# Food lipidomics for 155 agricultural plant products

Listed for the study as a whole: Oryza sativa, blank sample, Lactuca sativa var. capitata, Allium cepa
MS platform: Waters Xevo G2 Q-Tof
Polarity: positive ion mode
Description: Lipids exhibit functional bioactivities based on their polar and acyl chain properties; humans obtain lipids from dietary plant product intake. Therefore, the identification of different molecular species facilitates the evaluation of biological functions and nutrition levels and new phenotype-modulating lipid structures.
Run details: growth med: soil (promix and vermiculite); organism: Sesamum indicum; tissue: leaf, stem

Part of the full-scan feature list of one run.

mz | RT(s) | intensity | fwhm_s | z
1340.733 | 115 | 1.6e3 | 4 | 3
1341.742 | 115 | 7.8e2 | 3 | -
397.261 | 115 | 5.2e2 | 2 | -
300.282 | 115 | 3.1e2 | 2 | -
454.287 | 115 | 8.8e2 | 2 | 1
1345.728 | 115 | 6.2e2 | 2 | -
585.432 | 115 | 6.0e2 | 1 | -
1340.078 | 115 | 4.5e2 | 2 | -
188.958 | 116 | 9.2e2 | 3 | -
354.267 | 116 | 8.9e2 | 2 | -
363.314 | 116 | 4.1e2 | 2 | -
1342.074 | 116 | 3.8e2 | 2 | -
1008.799 | 116 | 9.9e2 | 3 | -
344.310 | 116 | 4.0e2 | 1 | -
455.355 | 116 | 7.7e2 | 2 | -
181.118 | 116 | 7.3e2 | 1 | -
563.284 | 116 | 4.7e2 | 2 | -
397.248 | 116 | 3.9e2 | 2 | -
523.353 | 116 | 3.8e2 | 3 | -
454.300 | 116 | 8.3e2 | 3 | -
522.359 | 116 | 7.4e2 | 3 | -
169.133 | 116 | 6.6e2 | 1 | -
615.398 | 116 | 4.5e2 | 2 | -
199.170 | 116 | 4.2e2 | 3 | -
262.226 | 116 | 2.8e2 | 2 | -
583.411 | 117 | 1.1e3 | 4 | -
585.420 | 117 | 9.5e2 | 6 | -
600.402 | 117 | 7.9e2 | 5 | -
243.206 | 117 | 3.0e2 | 2 | -
319.282 | 117 | 6.8e2 | 3 | -
702.428 | 117 | 4.3e2 | 2 | -
745.422 | 117 | 3.3e2 | 2 | -
1013.293 | 117 | 2.8e2 | 3 | -
309.226 | 117 | 4.3e2 | 2 | -
677.450 | 118 | 1.1e3 | 5 | -
181.123 | 118 | 7.0e2 | 10 | -
620.433 | 118 | 3.0e2 | 3 | -
336.317 | 118 | 2.9e2 | 3 | -
1006.542 | 118 | 9.4e2 | 3 | -
170.125 | 118 | 6.1e2 | 3 | -
499.308 | 118 | 5.2e2 | 1 | -
111.093 | 118 | 4.4e2 | 2 | -
435.311 | 118 | 4.1e2 | 2 | -
394.280 | 118 | 9.5e2 | 3 | -
1013.543 | 118 | 3.4e2 | 3 | -
171.146 | 118 | 6.9e2 | 8 | -
1013.052 | 118 | 5.6e2 | 2 | -
1341.052 | 118 | 4.8e2 | 2 | -
190.955 | 118 | 4.6e2 | 2 | -
1345.063 | 118 | 3.1e2 | 3 | -
703.462 | 119 | 1.2e3 | 2 | -
392.272 | 119 | 6.9e2 | 2 | -
646.450 | 119 | 6.0e2 | 3 | -
629.456 | 119 | 5.3e2 | 3 | 1
679.457 | 119 | 3.7e2 | 1 | -
370.291 | 119 | 1.1e3 | 1 | -
147.933 | 119 | 6.4e2 | 4 | -
188.954 | 119 | 4.4e2 | 2 | -
853.464 | 119 | 3.3e2 | 2 | -
321.227 | 119 | 2.7e2 | 2 | -
740.471 | 119 | 9.1e2 | 3 | -
498.308 | 119 | 9.0e2 | 3 | -
376.271 | 119 | 7.8e2 | 1 | -
496.285 | 119 | 7.4e2 | 3 | -
634.403 | 119 | 3.8e2 | 3 | -
255.228 | 119 | 2.7e2 | 5 | -
243.212 | 120 | 8.3e2 | 2 | -
619.424 | 120 | 7.4e2 | 2 | -
1341.083 | 120 | 3.1e2 | 3 | -
1005.793 | 120 | 9.6e2 | 2 | -
1021.794 | 120 | 3.0e2 | 2 | -
370.297 | 120 | 1.3e3 | 2 | -
275.258 | 120 | 9.7e2 | 2 | -
335.250 | 120 | 7.8e2 | 2 | -
784.464 | 120 | 4.8e2 | 2 | -
1009.034 | 120 | 4.6e2 | 2 | 2
740.427 | 120 | 3.0e2 | 2 | -
603.430 | 120 | 3.0e2 | 3 | -
998.797 | 120 | 2.9e2 | 1 | -
1346.047 | 120 | 2.8e2 | 4 | -
283.208 | 120 | 2.8e2 | 2 | -
275.157 | 120 | 6.3e2 | 2 | -
700.456 | 120 | 4.3e2 | 1 | -
384.310 | 120 | 4.2e2 | 2 | -
603.416 | 120 | 3.9e2 | 2 | -
244.213 | 120 | 2.9e2 | 3 | -
675.443 | 121 | 9.9e2 | 1 | -
1009.292 | 121 | 5.8e2 | 2 | -
149.021 | 121 | 4.5e2 | 2 | -
190.951 | 121 | 4.0e2 | 1 | -
346.333 | 121 | 2.9e2 | 2 | -
370.289 | 121 | 1.0e3 | 1 | -
522.341 | 121 | 6.1e2 | 3 | -
634.416 | 121 | 4.4e2 | 4 | -
392.278 | 121 | 2.8e2 | 2 | -
600.414 | 121 | 7.3e2 | 5 | -
633.399 | 121 | 3.8e2 | 1 | -
646.434 | 121 | 3.7e2 | 3 | -
333.224 | 121 | 2.9e2 | 2 | -
346.324 | 121 | 2.8e2 | 3 | -
704.456 | 121 | 7.1e2 | 3 | -
705.459 | 121 | 5.3e2 | 3 | -
565.399 | 121 | 4.3e2 | 2 | -
786.491 | 122 | 1.6e3 | 5 | 1
633.423 | 122 | 6.6e2 | 2 | -
615.390 | 122 | 3.3e2 | 3 | -
583.411 | 122 | 1.6e3 | 7 | 1
660.419 | 122 | 1.3e3 | 4 | -
617.420 | 122 | 5.6e2 | 3 | -
149.026 | 122 | 3.7e2 | 2 | -
686.439 | 123 | 9.5e2 | 7 | 1
199.168 | 123 | 3.9e2 | 8 | -
602.423 | 124 | 1.5e3 | 10 | 1
617.411 | 124 | 7.2e2 | 4 | -
621.451 | 124 | 5.6e2 | 4 | -
691.404 | 124 | 4.2e2 | 4 | 1
864.206 | 124 | 2.9e2 | 2 | -
698.456 | 124 | 3.7e2 | 3 | -
425.337 | 124 | 8.2e2 | 3 | -
562.362 | 124 | 7.6e2 | 4 | -
646.455 | 124 | 7.1e2 | 8 | -
661.419 | 124 | 4.2e2 | 5 | -
1151.604 | 124 | 3.5e2 | 4 | 3
629.427 | 124 | 2.8e2 | 4 | -
584.426 | 124 | 2.7e2 | 2 | -
604.342 | 124 | 2.7e2 | 4 | -
702.455 | 125 | 1.1e3 | 8 | -
425.345 | 125 | 9.9e2 | 5 | -
718.464 | 125 | 9.4e2 | 4 | 1
311.254 | 125 | 8.2e2 | 4 | -
691.390 | 125 | 5.7e2 | 2 | -
549.345 | 125 | 4.8e2 | 5 | -
149.024 | 125 | 3.8e2 | 10 | -
1013.289 | 125 | 3.5e2 | 5 | -
483.287 | 125 | 3.1e2 | 10 | -
675.444 | 125 | 1.4e3 | 6 | -
686.448 | 125 | 1.2e3 | 2 | -
438.344 | 125 | 5.0e2 | 2 | -
719.479 | 125 | 4.2e2 | 5 | -
437.324 | 125 | 4.2e2 | 3 | -
788.498 | 125 | 3.0e2 | 7 | -
260.203 | 125 | 2.8e2 | 4 | -
602.430 | 126 | 1.5e3 | 4 | -
336.324 | 126 | 1.5e3 | 6 | 1
437.340 | 126 | 1.0e3 | 4 | -
444.307 | 126 | 4.2e2 | 5 | -
632.408 | 126 | 3.7e2 | 5 | -
420.335 | 126 | 2.9e2 | 5 | -
731.469 | 126 | 2.9e2 | 2 | -
259.205 | 126 | 7.0e2 | 4 | -
311.259 | 126 | 6.9e2 | 6 | -
730.455 | 126 | 6.8e2 | 6 | -
800.514 | 126 | 5.3e2 | 6 | -
228.196 | 126 | 5.1e2 | 5 | -
546.318 | 126 | 3.8e2 | 4 | -
575.353 | 127 | 9.6e2 | 5 | -
562.354 | 127 | 9.5e2 | 7 | -
498.310 | 127 | 6.4e2 | 5 | -
397.254 | 127 | 5.6e2 | 5 | -
632.455 | 127 | 4.4e2 | 3 | -
242.245 | 127 | 1.0e3 | 4 | -
602.442 | 127 | 1.0e3 | 7 | -
149.930 | 127 | 9.0e2 | 8 | -
190.957 | 127 | 5.7e2 | 17 | -
617.427 | 127 | 5.3e2 | 3 | -
562.367 | 127 | 4.4e2 | 7 | -
842.562 | 127 | 4.2e2 | 3 | -
255.232 | 127 | 2.9e2 | 3 | -
770.465 | 128 | 1.6e3 | 6 | -
604.364 | 128 | 7.6e2 | 2 | -
771.448 | 128 | 6.9e2 | 3 | -
171.150 | 128 | 6.3e2 | 42 | -
443.298 | 129 | 9.6e2 | 7 | -
658.407 | 129 | 1.5e3 | 6 | -
829.510 | 129 | 1.3e3 | 4 | 1
147.936 | 129 | 4.6e2 | 4 | -
181.119 | 129 | 4.4e2 | 5 | -
856.518 | 129 | 3.9e2 | 5 | -
872.543 | 129 | 3.4e2 | 9 | -
857.544 | 129 | 3.1e2 | 6 | -
406.313 | 129 | 2.9e2 | 5 | -
479.344 | 129 | 2.8e2 | 5 | -
496.329 | 129 | 2.8e2 | 6 | -
1184.550 | 130 | 1.7e3 | 5 | -
787.490 | 130 | 1.1e3 | 5 | 1
353.328 | 130 | 5.9e2 | 7 | -
629.264 | 130 | 4.9e2 | 4 | -
838.523 | 131 | 8.5e2 | 6 | -
630.259 | 131 | 6.6e2 | 5 | -
1009.548 | 131 | 5.4e2 | 3 | -
188.958 | 131 | 4.7e2 | 7 | -
621.443 | 131 | 4.4e2 | 5 | -
179.074 | 132 | 3.4e2 | 11 | -
1146.939 | 132 | 3.3e2 | 3 | -
1013.062 | 132 | 3.3e2 | 2 | -
786.481 | 132 | 1.0e3 | 4 | -
588.367 | 132 | 8.4e2 | 8 | -
393.277 | 132 | 4.8e2 | 4 | -
843.491 | 132 | 3.6e2 | 5 | -
566.294 | 133 | 1.5e3 | 6 | -
565.294 | 133 | 7.7e2 | 7 | -
496.340 | 133 | 2.9e2 | 6 | -
606.356 | 133 | 1.1e3 | 7 | -
786.493 | 133 | 7.6e2 | 4 | -
678.464 | 133 | 7.5e2 | 5 | -
652.454 | 133 | 6.3e2 | 6 | -
633.412 | 134 | 1.2e3 | 16 | -
651.431 | 134 | 3.5e2 | 8 | -
650.437 | 135 | 1.5e3 | 8 | -
501.333 | 135 | 1.1e3 | 5 | -
1067.602 | 135 | 4.4e2 | 6 | -
788.400 | 135 | 4.2e2 | 4 | -
544.323 | 135 | 3.6e2 | 4 | -
221.072 | 136 | 4.3e2 | 6 | -
636.427 | 136 | 3.0e2 | 8 | -
604.432 | 136 | 2.8e2 | 14 | -
213.186 | 136 | 2.7e2 | 10 | -
399.311 | 137 | 9.7e2 | 14 | -
169.138 | 137 | 3.9e2 | 11 | -
856.544 | 137 | 3.6e2 | 11 | -
646.457 | 138 | 1.2e3 | 5 | -
600.425 | 138 | 1.0e3 | 9 | -
647.464 | 138 | 9.2e2 | 9 | -
563.388 | 138 | 8.1e2 | 11 | -
816.525 | 138 | 6.3e2 | 10 | -
676.442 | 140 | 1.3e3 | 14 | -
629.450 | 140 | 1.2e3 | 12 | 1
732.484 | 140 | 1.1e3 | 12 | -
509.336 | 140 | 4.8e2 | 7 | -
694.466 | 140 | 4.1e2 | 10 | -
718.473 | 140 | 3.6e2 | 9 | -
743.455 | 140 | 3.4e2 | 12 | -
676.458 | 142 | 1.2e3 | 12 | -
586.429 | 142 | 6.7e2 | 13 | -
581.398 | 142 | 5.7e2 | 17 | -
1043.622 | 142 | 5.3e2 | 8 | -
190.960 | 145 | 5.0e2 | 34 | -
986.597 | 145 | 4.0e2 | 10 | -
285.225 | 148 | 4.1e2 | 10 | -
149.022 | 148 | 4.0e2 | 15 | -
650.412 | 148 | 6.3e2 | 10 | -
617.401 | 148 | 6.3e2 | 10 | -
792.525 | 148 | 5.2e2 | 10 | -
590.370 | 150 | 1.6e3 | 7 | -
632.397 | 150 | 1.5e3 | 14 | -
692.449 | 150 | 1.5e3 | 12 | -
633.401 | 150 | 1.3e3 | 8 | -
696.476 | 150 | 1.1e3 | 9 | -
629.460 | 150 | 6.0e2 | 17 | -
634.387 | 150 | 4.6e2 | 8 | -
427.287 | 152 | 1.1e3 | 8 | -
427.303 | 152 | 1.1e3 | 10 | -
582.400 | 152 | 7.7e2 | 12 | -
1096.667 | 152 | 3.3e2 | 8 | -
167.108 | 152 | 3.0e2 | 24 | -
620.440 | 155 | 3.1e2 | 12 | -
617.417 | 157 | 1.6e3 | 24 | -
1077.238 | 157 | 1.6e3 | 7 | -
585.434 | 157 | 1.5e3 | 15 | 1
820.549 | 157 | 1.3e3 | 12 | -
567.424 | 157 | 1.3e3 | 22 | -
692.453 | 157 | 1.2e3 | 14 | -
970.601 | 163 | 1.2e3 | 19 | -
147.931 | 163 | 8.9e2 | 12 | -
211.170 | 163 | 8.5e2 | 14 | -
971.619 | 163 | 6.8e2 | 8 | -
546.397 | 165 | 1.2e3 | 10 | 1
606.457 | 165 | 8.5e2 | 6 | -
754.468 | 165 | 6.1e2 | 8 | -
816.543 | 165 | 5.6e2 | 20 | -
708.504 | 169 | 3.7e2 | 17 | -
830.555 | 171 | 1.4e3 | 9 | -
149.933 | 171 | 8.8e2 | 32 | -
221.153 | 173 | 1.6e3 | 9 | -
1072.903 | 173 | 1.2e3 | 15 | -
562.355 | 173 | 1.2e3 | 7 | -
692.446 | 173 | 7.4e2 | 13 | -
441.795 | 173 | 5.6e2 | 18 | -
1197.317 | 173 | 5.2e2 | 13 | -
209.157 | 173 | 4.8e2 | 19 | -
433.290 | 173 | 4.4e2 | 7 | -
301.221 | 173 | 3.0e2 | 18 | -
819.576 | 174 | 1.3e3 | 11 | -
190.955 | 174 | 4.9e2 | 45 | -
111.093 | 174 | 4.5e2 | 7 | -
846.565 | 174 | 4.2e2 | 9 | -
411.277 | 174 | 3.8e2 | 9 | -
660.433 | 176 | 1.5e3 | 7 | -
646.419 | 176 | 9.4e2 | 14 | -
774.508 | 176 | 6.8e2 | 18 | -
829.529 | 176 | 4.4e2 | 12 | -
169.139 | 176 | 2.8e2 | 26 | -
633.421 | 178 | 1.0e3 | 11 | -
629.452 | 178 | 8.8e2 | 24 | -
633.451 | 178 | 6.7e2 | 11 | -
800.517 | 178 | 5.5e2 | 10 | -
568.436 | 178 | 3.4e2 | 19 | -
811.492 | 180 | 1.2e3 | 7 | -
844.572 | 180 | 1.1e3 | 11 | -
732.513 | 180 | 5.2e2 | 10 | -
794.548 | 180 | 5.2e2 | 20 | -
678.468 | 180 | 4.1e2 | 11 | -
794.508 | 180 | 3.3e2 | 14 | -
1196.986 | 180 | 3.3e2 | 15 | -
866.585 | 181 | 1.4e3 | 12 | 1
802.532 | 181 | 7.8e2 | 6 | -
643.467 | 181 | 4.7e2 | 8 | -
864.569 | 181 | 4.2e2 | 4 | -
467.334 | 183 | 9.0e2 | 10 | -
184.074 | 183 | 5.1e2 | 7 | -
149.930 | 183 | 8.0e2 | 10 | -
433.794 | 184 | 1.4e3 | 10 | 2
442.795 | 184 | 1.3e3 | 11 | -
866.574 | 184 | 9.4e2 | 19 | 1
618.412 | 184 | 9.1e2 | 9 | -
414.278 | 184 | 7.4e2 | 8 | -
413.281 | 184 | 5.7e2 | 12 | -
421.778 | 184 | 5.2e2 | 10 | -
329.285 | 185 | 8.4e2 | 6 | -
188.960 | 185 | 6.6e2 | 12 | -
832.554 | 187 | 1.1e3 | 12 | -
411.785 | 187 | 9.4e2 | 13 | -
791.503 | 187 | 8.1e2 | 10 | -
191.068 | 187 | 5.9e2 | 7 | -
823.562 | 187 | 5.0e2 | 14 | -
833.584 | 187 | 4.9e2 | 10 | -
413.782 | 188 | 1.1e3 | 14 | -
569.423 | 188 | 4.9e2 | 12 | -
770.537 | 188 | 4.6e2 | 15 | -
251.130 | 188 | 4.3e2 | 5 | -
576.409 | 191 | 8.1e2 | 8 | -
836.556 | 191 | 5.5e2 | 15 | -
823.550 | 191 | 5.3e2 | 9 | -
184.069 | 191 | 4.1e2 | 10 | -
815.562 | 191 | 3.7e2 | 13 | -
796.544 | 192 | 1.4e3 | 10 | -
842.533 | 192 | 8.8e2 | 14 | -
884.603 | 192 | 8.3e2 | 6 | -
147.933 | 192 | 6.6e2 | 20 | -
791.540 | 192 | 6.2e2 | 13 | -
413.362 | 192 | 5.0e2 | 7 | -
339.271 | 193 | 1.7e3 | 8 | -
401.781 | 193 | 1.6e3 | 7 | -
842.580 | 193 | 1.6e3 | 8 | -
190.959 | 193 | 5.6e2 | 8 | -
775.513 | 193 | 3.3e2 | 7 | -
757.499 | 193 | 3.1e2 | 8 | -
847.585 | 195 | 1.1e3 | 6 | -
828.591 | 195 | 1.1e3 | 9 | -
908.588 | 195 | 7.8e2 | 7 | -
593.448 | 195 | 7.7e2 | 8 | -
429.370 | 195 | 6.4e2 | 5 | -
779.520 | 195 | 4.8e2 | 5 | -
948.631 | 195 | 3.2e2 | 10 | -
804.531 | 195 | 1.6e3 | 9 | -
392.772 | 195 | 4.2e2 | 8 | -
802.570 | 197 | 3.8e2 | 12 | -
632.430 | 198 | 9.6e2 | 6 | -
918.530 | 198 | 4.7e2 | 2 | -
429.792 | 198 | 4.6e2 | 8 | -
825.561 | 198 | 4.0e2 | 6 | -
111.092 | 198 | 4.0e2 | 6 | -
783.508 | 198 | 3.1e2 | 10 | -
255.210 | 198 | 9.0e2 | 3 | -
846.583 | 198 | 8.5e2 | 10 | -
170.131 | 198 | 6.7e2 | 9 | -
735.526 | 198 | 4.6e2 | 3 | -
688.457 | 198 | 4.0e2 | 9 | -
411.779 | 198 | 3.5e2 | 5 | -
425.297 | 198 | 3.1e2 | 10 | -
829.591 | 198 | 2.7e2 | 7 | -
659.449 | 199 | 1.4e3 | 4 | -
623.374 | 199 | 1.3e3 | 6 | -
720.498 | 199 | 8.0e2 | 4 | -
646.457 | 199 | 8.0e2 | 5 | -
734.536 | 199 | 5.6e2 | 5 | -
830.557 | 199 | 4.8e2 | 5 | -
751.516 | 199 | 1.1e3 | 6 | -
811.566 | 199 | 8.2e2 | 12 | 1
845.506 | 199 | 6.2e2 | 4 | -
767.482 | 199 | 5.4e2 | 4 | -
692.488 | 199 | 3.8e2 | 6 | -
402.283 | 199 | 3.2e2 | 2 | -
772.551 | 201 | 1.6e3 | 8 | -
774.565 | 201 | 5.9e2 | 12 | -
1325.749 | 201 | 3.2e2 | 8 | -
825.600 | 201 | 3.2e2 | 6 | -
1322.333 | 201 | 1.0e3 | 6 | -
824.576 | 201 | 9.0e2 | 5 | -
613.458 | 201 | 7.0e2 | 5 | -
410.775 | 201 | 6.4e2 | 6 | -
1102.767 | 201 | 5.1e2 | 4 | -
751.500 | 201 | 4.5e2 | 16 | -
758.570 | 201 | 3.8e2 | 13 | -
334.264 | 202 | 1.6e3 | 9 | -
798.562 | 202 | 1.5e3 | 21 | -
1102.111 | 202 | 1.5e3 | 6 | -
1102.444 | 202 | 1.5e3 | 6 | -
755.522 | 202 | 6.6e2 | 8 | -
1326.339 | 202 | 5.4e2 | 16 | -
